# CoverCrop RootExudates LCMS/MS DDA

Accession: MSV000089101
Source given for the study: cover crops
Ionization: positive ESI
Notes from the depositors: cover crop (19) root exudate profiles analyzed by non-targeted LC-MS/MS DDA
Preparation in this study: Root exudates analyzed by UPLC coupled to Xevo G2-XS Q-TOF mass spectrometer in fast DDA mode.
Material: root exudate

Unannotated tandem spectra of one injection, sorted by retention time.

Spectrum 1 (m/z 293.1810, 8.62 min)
#m/z (Th),RA
69.070,68
79.052,59
81.034,42
81.068,60
83.088,45
91.056,225
93.067,64
93.076,95
95.050,999
95.083,82
105.069,83
107.047,100
107.084,99
109.064,60
117.069,57
119.088,209
121.062,52
131.086,63
135.082,46
135.119,48
145.099,101
147.080,60
149.092,91
149.100,117
161.099,62
163.114,286

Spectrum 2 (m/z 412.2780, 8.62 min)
#m/z (Th),RA
100.071,85
100.108,86
100.115,162
111.041,129
114.091,77
128.074,427
129.059,79
147.123,92
149.024,890
149.036,200
149.132,120
166.161,223
167.144,102
173.058,77
182.156,340
182.164,104
185.151,162
189.052,296
189.060,222
193.064,114
194.159,110
207.062,81
210.148,368
252.178,79
266.255,335
267.301,162
272.190,99
276.199,83
284.256,178
289.140,92
294.214,118
297.039,999
297.058,261
332.111,99
355.079,194
368.270,92

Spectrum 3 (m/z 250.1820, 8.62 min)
#m/z (Th),RA
81.068,226
91.056,237
95.089,347
107.083,174
109.053,151
119.052,181
119.086,226
120.091,230
121.037,256
122.092,136
124.075,185
131.086,396
135.115,136
138.100,128
139.068,192
145.100,139
149.024,253
153.072,192
176.220,124
177.165,139
191.140,136
206.163,490
207.112,173
208.114,416
208.124,174
208.169,188
209.128,215
220.113,547
221.108,263
221.123,738
221.133,310
222.107,253
222.131,147
234.131,226
235.135,999
236.149,147

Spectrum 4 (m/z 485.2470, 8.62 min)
#m/z (Th),RA
105.071,999
144.072,195
147.078,270
149.019,200
149.029,616
185.047,282
190.056,276
190.065,467
196.091,188
226.130,264
234.159,207
247.126,207
259.116,427
294.179,188
319.215,188
325.059,201
326.175,314
340.264,433
345.148,402
362.181,370
386.274,370
397.358,439
414.195,188
421.314,264
426.353,264
444.119,301
450.191,201
467.314,270
468.198,314
468.354,276
473.673,182
481.276,188

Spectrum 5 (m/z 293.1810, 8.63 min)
#m/z (Th),RA
67.056,74
79.052,45
79.058,73
91.054,134
93.069,124
95.049,999
95.090,103
105.070,110
107.050,146
107.087,115
109.065,51
117.067,52
119.085,77
121.108,41
123.081,48
131.096,46
133.099,49
135.083,71
145.101,95
147.081,46
149.095,217
163.107,117
163.117,116

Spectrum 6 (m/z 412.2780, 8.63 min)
#m/z (Th),RA
81.073,71
100.113,371
109.095,61
111.044,91
121.028,64
128.070,250
129.050,76
129.057,170
135.082,67
149.024,595
166.161,128
167.148,78
174.053,77
182.168,84
189.045,100
189.052,147
189.063,97
207.067,203
210.151,257
248.151,74
266.238,140
266.249,400
281.042,83
284.260,393
289.114,70
297.040,999
297.060,199
330.205,64
331.220,154
335.089,63
355.076,137
371.234,67
373.196,64
394.238,64
394.302,69
412.273,311

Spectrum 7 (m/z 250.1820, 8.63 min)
#m/z (Th),RA
84.053,308
93.065,179
95.086,150
103.025,378
107.083,457
107.090,166
119.084,408
121.098,334
121.108,304
123.085,204
124.972,173
126.004,179
128.072,175
133.100,381
133.107,256
135.079,158
135.115,320
135.123,245
149.025,419
151.114,158
152.107,328
158.099,175
163.121,491
173.132,266
178.134,186
190.126,162
191.150,503
207.105,383
208.112,341
209.118,220
220.114,640
221.114,268
221.124,279
222.130,208
222.166,179
235.138,999

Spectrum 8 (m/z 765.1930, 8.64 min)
#m/z (Th),RA
149.025,7
207.067,6
385.091,10
421.151,7
540.287,6
551.112,6
551.141,7
591.165,14
609.169,8
627.216,7
765.199,999

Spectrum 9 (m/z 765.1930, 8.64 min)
#m/z (Th),RA
179.031,18
247.105,5
385.092,10
421.151,6
551.113,8
569.176,7
591.152,17
593.272,5
627.207,8
711.421,5
721.350,9
765.200,999

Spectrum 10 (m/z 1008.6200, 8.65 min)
#m/z (Th),RA
89.067,40
133.088,42
177.113,21
177.122,35
269.164,23
309.203,23
334.189,16
341.206,19
397.269,26
411.319,20
484.200,19
539.382,16
573.356,20
601.834,17
651.331,35
680.424,21
692.271,27
692.332,20
692.430,50
693.258,20
694.345,17
814.482,23
855.430,16
867.358,19
905.429,17
955.791,55
960.557,17
974.455,41
988.416,18
990.943,16
991.571,61
991.600,85
992.542,18
992.598,64
1001.085,17
1008.608,999

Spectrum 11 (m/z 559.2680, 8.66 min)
#m/z (Th),RA
105.068,99
105.073,270
133.089,64
135.103,57
149.024,63
204.110,169
207.062,66
207.072,58
225.131,53
226.118,264
226.137,110
229.044,74
229.055,52
235.137,389
242.288,112
243.291,81
247.054,69
247.064,121
248.139,57
300.673,73
305.094,56
317.212,52
321.177,53
335.222,999
336.219,182
337.202,60
350.181,54
378.309,54
393.263,150
448.346,62
489.880,89
518.267,53
541.278,142
559.272,330

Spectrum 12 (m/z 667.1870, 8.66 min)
#m/z (Th),RA
139.120,245
165.125,260
200.050,289
207.066,578
211.062,267
228.042,419
228.054,844
229.042,282
229.057,271
244.130,303
265.107,999
358.147,332
370.195,563
379.235,267
392.099,325
409.122,426
440.195,527
453.112,282
454.166,361
470.215,282
475.088,245
510.914,267
511.164,645
529.219,484
567.340,310
588.232,289
596.370,245
606.414,245
609.170,303
622.407,484
624.406,440
625.513,390
646.340,570
649.376,339
650.346,556

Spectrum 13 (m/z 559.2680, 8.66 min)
#m/z (Th),RA
89.062,322
105.072,999
133.080,131
133.093,120
144.074,304
144.088,211
149.027,229
177.111,89
204.103,158
225.126,156
226.113,170
235.128,99
235.138,92
242.281,135
247.072,218
248.130,386
248.145,80
265.109,93
265.154,108
269.161,180
270.143,87
278.148,132
329.074,75
335.217,638
336.235,81
377.140,138
393.260,219
486.326,175
502.264,98
518.215,91
518.270,74
541.259,91

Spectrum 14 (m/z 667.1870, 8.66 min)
#m/z (Th),RA
118.093,336
121.062,345
146.071,418
166.096,672
195.144,336
207.067,908
215.116,381
228.044,345
229.054,999
233.144,345
247.103,709
265.112,633
348.178,336
351.200,472
352.177,418
369.211,818
417.707,318
426.255,327
444.095,763
445.247,415
455.252,472
497.242,409
505.291,363
511.152,363
511.167,372
531.230,563
579.279,391
584.637,791
591.157,409
599.244,454
621.249,409
638.409,318
650.431,372
665.151,327

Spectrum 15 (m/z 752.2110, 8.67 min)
#m/z (Th),RA
149.022,94
157.043,71
157.053,101
207.066,999
208.067,81
208.078,62
305.067,64
355.087,70
363.108,774
364.108,101
364.124,57
413.122,614
413.146,75
414.119,90
569.168,181
619.183,130
620.193,102
717.184,261
718.189,44

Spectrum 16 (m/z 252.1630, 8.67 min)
#m/z (Th),RA
81.070,131
91.065,91
92.058,89
105.072,241
107.084,94
110.062,91
115.054,104
119.076,99
124.120,170
131.084,143
134.098,73
134.104,97
141.072,108
141.079,88
149.103,110
152.104,171
152.111,202
154.080,102
155.087,441
159.115,89
169.104,297
170.059,243
170.068,86
181.104,164
182.102,78
195.114,190
197.130,196
207.122,91
209.130,112
210.138,161
211.150,79
236.139,196
236.149,448
237.157,999
238.158,110
252.163,211

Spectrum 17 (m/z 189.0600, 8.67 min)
#m/z (Th),RA
77.040,167
79.053,87
79.060,169
85.033,61
91.056,256
91.062,96
93.070,106
93.075,102
103.054,213
105.071,999
106.075,128
107.069,63
114.048,100
115.048,116
115.054,494
117.071,272
118.045,100
119.084,91
127.061,73
128.061,462
128.070,92
129.065,94
129.073,331
131.092,81
132.087,92
134.092,67
135.080,91
141.071,89
144.058,77
145.065,266
146.069,420
146.079,225
160.112,203
161.097,81
172.108,130
187.064,100

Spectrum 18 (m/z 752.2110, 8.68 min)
#m/z (Th),RA
149.022,156
157.049,82
207.067,999
208.075,52
305.061,66
355.091,84
363.107,790
364.111,126
413.122,554
414.128,42
561.135,67
569.162,139
569.179,64
570.161,112
619.172,91
620.185,41
717.180,206
718.191,95

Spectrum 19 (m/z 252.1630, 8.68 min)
#m/z (Th),RA
81.069,264
117.067,536
117.076,615
123.067,125
131.086,122
134.098,209
141.070,376
142.062,225
143.081,248
149.136,128
155.085,852
155.095,152
156.095,122
159.120,173
168.095,120
169.099,290
169.112,131
170.068,117
170.103,209
174.147,125
181.102,167
182.108,122
183.122,559
185.135,125
195.117,186
196.118,169
197.135,201
204.109,217
209.129,217
209.137,153
211.146,138
223.140,153
236.146,999
237.147,803
237.158,398
238.157,256

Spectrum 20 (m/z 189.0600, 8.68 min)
#m/z (Th),RA
77.038,110
77.042,247
91.053,999
93.078,78
97.062,78
103.051,107
103.057,221
105.069,994
106.078,116
108.046,63
115.052,400
115.059,212
117.074,440
118.077,61
119.085,178
120.083,83
121.059,63
127.062,167
128.057,356
128.067,597
129.065,223
129.075,571
130.080,101
131.045,189
131.053,109
131.081,210
133.106,123
141.071,175
143.097,96
146.072,281
146.081,73
148.087,61
163.063,88
164.052,61
174.075,61
187.053,68

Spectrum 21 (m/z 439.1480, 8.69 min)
#m/z (Th),RA
96.052,723
119.033,355
121.073,460
133.083,368
147.080,618
175.152,394
197.048,460
205.057,421
207.074,407
215.092,447
217.087,407
225.111,394
225.248,407
237.172,460
268.278,368
275.233,407
283.026,381
289.123,933
291.202,394
295.201,999
311.141,368
317.100,933
317.121,486
319.231,486
322.146,394
328.148,565
335.199,618
345.150,657
353.684,421
358.239,591
359.044,473
367.223,526
373.186,460
380.221,526
386.213,407
403.189,434

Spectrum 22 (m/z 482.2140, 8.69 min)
#m/z (Th),RA
100.109,209
102.069,150
105.069,557
105.074,228
106.059,212
114.093,999
114.100,246
115.096,215
121.064,319
121.074,433
133.088,250
137.101,321
139.121,156
149.023,206
171.016,156
194.156,555
207.069,178
219.151,206
229.046,181
246.126,156
255.084,176
259.209,159
263.187,181
264.113,140
293.249,174
293.263,695
294.240,430
301.130,159
302.749,159
303.252,159
357.160,153
371.096,140
437.297,225
442.348,156
465.290,147
482.220,455

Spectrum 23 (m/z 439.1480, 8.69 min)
#m/z (Th),RA
97.101,555
100.093,740
106.079,407
107.088,999
114.064,678
116.102,407
121.029,666
130.083,407
133.089,518
149.024,629
157.100,715
159.117,432
159.124,851
167.112,579
173.135,641
184.075,432
214.160,419
215.081,777
215.197,419
231.183,456
265.183,616
294.189,814
317.102,629
322.254,481
327.173,629
340.254,481
340.268,561
341.236,493
352.182,456
357.143,567
358.152,728
358.283,481
366.248,518
366.691,469
393.261,814
422.249,849

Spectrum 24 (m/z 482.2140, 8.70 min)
#m/z (Th),RA
87.045,223
100.112,237
102.069,228
105.062,252
105.070,994
114.094,999
117.086,227
121.063,577
121.072,729
133.087,260
135.085,620
152.103,237
191.111,335
194.152,277
212.169,290
216.094,371
224.144,433
229.048,611
239.095,228
255.095,258
257.198,344
293.252,352
293.262,856
294.245,786
303.282,353
309.176,308
311.272,263
312.266,316
319.133,290
329.197,317
329.270,263
337.240,232
357.224,263
419.246,254
442.384,295
451.252,254

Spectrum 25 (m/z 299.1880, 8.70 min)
#m/z (Th),RA
57.071,81
100.076,999
101.059,55
173.135,44
214.160,42
233.154,53
253.196,87

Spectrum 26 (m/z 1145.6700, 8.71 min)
#m/z (Th),RA
247.145,324
365.118,520
379.176,338
524.161,380
528.470,338
544.284,563
559.182,338
599.432,478
601.412,366
615.874,549
616.279,633
635.419,506
686.061,408
721.949,591
753.896,577
759.377,689
766.206,450
783.321,464
811.184,366
815.121,309
824.050,732
976.774,577
978.085,338
990.227,408
996.909,380
999.486,999
1028.322,886
1032.042,464
1067.477,534
1072.038,394
1087.320,464
1093.000,338
1125.941,338
1128.408,886
1128.613,394
1134.373,534

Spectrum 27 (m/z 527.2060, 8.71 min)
#m/z (Th),RA
122.066,160
123.088,212
160.000,181
160.082,227
189.041,527
207.068,516
207.128,249
245.198,191
265.109,454
269.159,160
279.130,165
287.203,243
288.262,165
320.148,196
321.221,480
333.166,191
337.183,196
346.203,160
356.139,238
386.266,206
408.218,176
416.105,170
429.200,253
445.163,206
445.243,287
460.212,294
460.730,176
482.225,186
486.109,222
486.255,170
487.203,465
491.292,423
497.283,196
504.248,573
504.754,999
505.244,516

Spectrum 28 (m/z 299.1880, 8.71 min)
#m/z (Th),RA
74.036,45
81.071,44
93.076,45
95.092,85
100.076,999
101.058,65
105.071,83
107.064,56
107.082,62
121.098,45
133.069,48
143.092,49
147.107,60
157.107,64
158.198,42
159.194,75
159.207,45
162.127,41
169.104,53
179.076,51
181.025,80
186.227,45
187.220,49
187.233,76
197.102,51
204.987,55
205.073,54
208.183,48
215.174,63
253.192,89
253.202,67
256.211,121
258.226,60
284.237,48

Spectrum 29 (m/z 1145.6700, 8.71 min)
#m/z (Th),RA
125.070,999
207.012,463
207.066,743
338.176,268
375.246,292
493.841,609
571.798,621
578.438,390
655.153,292
733.474,341
766.649,378
789.430,987
847.182,341
869.341,365
870.882,329
885.447,280
898.797,317
909.947,317
952.943,585
984.854,353
998.370,402
1002.536,292
1006.266,451
1029.577,292
1030.372,926
1031.280,305
1044.543,463
1047.376,305
1059.104,646
1092.136,341
1106.137,365
1109.386,305
1114.224,329
1116.310,439
1127.512,317
1140.523,305

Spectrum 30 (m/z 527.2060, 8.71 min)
#m/z (Th),RA
189.040,350
197.142,368
207.065,441
207.073,407
233.068,343
247.065,608
247.132,497
313.174,360
316.157,334
320.213,392
331.149,377
371.317,317
390.292,514
403.222,565
405.157,446
410.115,326
415.169,488
416.696,351
427.193,565
438.210,591
445.208,308
456.229,411
469.226,548
482.224,999
482.241,415
482.739,334
488.166,463
496.752,360
500.339,368
504.236,326
504.266,446
504.748,437
505.256,334
510.306,874

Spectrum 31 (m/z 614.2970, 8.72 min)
#m/z (Th),RA
102.076,398
115.075,987
115.086,605
133.085,991
177.110,390
177.124,317
183.178,325
207.068,609
269.155,683
301.085,341
315.169,357
339.764,390
346.162,390
357.082,333
380.234,512
390.254,366
391.247,999
393.257,357
423.208,349
462.261,374
493.185,577
499.198,455
555.262,503
570.380,349
571.815,325
596.256,349

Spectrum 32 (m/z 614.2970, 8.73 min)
#m/z (Th),RA
59.053,281
89.062,238
105.065,200
109.110,249
115.076,999
115.082,442
117.094,270
133.091,530
207.066,487
212.175,222
265.108,200
297.194,352
307.117,308
335.222,244
352.151,206
380.223,206
428.255,216
436.970,238
510.556,758

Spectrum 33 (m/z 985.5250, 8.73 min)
#m/z (Th),RA
208.072,37
215.105,40
379.286,29
511.245,53
521.901,47
575.260,39
578.333,27
654.046,35
675.193,53
678.268,29
680.023,38
682.463,29
716.439,27
721.302,34
769.201,31
780.503,29
785.328,27
788.936,30
837.410,45
847.906,51
868.427,32
885.397,56
897.466,41
939.408,35
940.370,66
941.794,29
950.723,31
953.929,27
960.548,27
962.057,56
983.658,85
985.512,999

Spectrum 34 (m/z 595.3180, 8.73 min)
#m/z (Th),RA
105.069,704
131.086,806
133.088,556
170.120,386
184.082,681
204.103,840
207.069,625
207.137,738
226.126,488
239.151,829
253.049,716
265.107,999
327.214,420
337.093,386
344.957,409
355.080,375
371.232,727
399.172,466
417.248,727
421.668,431
427.287,375
437.669,749
442.295,420
517.266,488
529.279,397
535.246,534
560.339,602
577.312,716
578.280,840

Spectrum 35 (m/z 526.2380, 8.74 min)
#m/z (Th),RA
89.057,157
105.072,540
121.067,999
121.077,408
133.087,323
157.097,147
207.066,306
208.075,187
221.127,162
244.171,204
245.140,183
255.124,179
280.235,136
296.051,179
298.179,140
299.138,166
313.048,140
345.120,238
347.112,170
386.127,136
409.129,179
413.319,196
445.265,234
468.195,140
469.218,136
486.042,174
490.260,344
509.387,177
509.401,381

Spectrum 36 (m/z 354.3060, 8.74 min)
#m/z (Th),RA
81.070,200
83.085,103
86.994,62
91.061,51
105.070,71
105.080,59
109.107,97
112.113,999
113.111,78
132.081,112
133.110,62
149.125,71
157.099,92
161.098,378
162.094,76
172.136,87
184.148,64
189.092,380
192.152,67
211.082,101
212.235,200
213.250,60
225.061,89
225.226,160
252.193,149
254.865,117
255.156,142
255.890,60
272.131,97
274.144,53
280.277,89
297.036,67
309.204,76
314.228,275
314.241,235
354.309,546

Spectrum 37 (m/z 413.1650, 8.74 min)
#m/z (Th),RA
77.037,51
79.008,60
81.077,70
101.061,82
117.066,51
133.029,68
135.092,145
149.021,314
149.030,300
150.024,150
162.951,86
162.959,78
189.057,442
190.068,102
193.075,58
198.063,65
201.129,89
231.227,82
243.146,56
267.169,55
271.145,55
274.073,56
275.179,90
276.050,72
297.039,999
309.278,55
332.149,58
355.080,220
356.079,65
356.732,308
359.212,97
373.191,101
373.208,101
395.237,61
395.271,55
397.152,53

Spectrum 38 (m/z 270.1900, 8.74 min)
#m/z (Th),RA
95.087,62
110.058,177
115.062,57
117.075,54
120.088,137
121.102,55
124.118,62
136.121,64
156.084,47
156.094,64
158.098,51
159.107,55
169.095,55
171.081,62
183.120,55
184.109,196
184.118,71
185.118,427
186.130,92
188.108,207
198.133,171
199.138,999
200.141,206
211.135,51
213.150,846
214.160,351
226.164,354
227.164,535
228.177,68
240.174,74
241.182,75
252.171,272
252.185,228
254.190,59
255.191,80
255.201,49

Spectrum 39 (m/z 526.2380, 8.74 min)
#m/z (Th),RA
89.056,178
89.063,263
105.068,374
105.073,531
121.065,345
121.071,999
133.085,714
133.094,193
134.091,123
135.082,113
147.080,106
157.110,150
165.091,165
173.100,145
177.130,116
182.151,116
207.065,113
209.094,106
221.146,178
241.182,103
245.118,204
277.099,125
280.183,116
331.660,116
411.237,118
423.241,111
445.261,125
448.323,160
485.208,113
494.212,148
526.242,176

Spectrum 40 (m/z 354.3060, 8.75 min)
#m/z (Th),RA
83.087,128
111.080,110
112.113,808
113.117,193
123.048,98
136.955,112
137.092,121
143.089,135
149.027,112
149.041,176
161.089,97
182.101,110
188.142,104
189.089,255
189.098,270
189.134,107
193.128,144
211.129,118
212.230,135
212.248,108
213.246,173
239.159,144
240.267,89
254.100,118
254.192,130
261.156,98
273.160,110
273.240,146
294.322,124
296.242,179
299.220,104
312.168,101
314.222,359
314.234,999
340.165,112
349.108,104
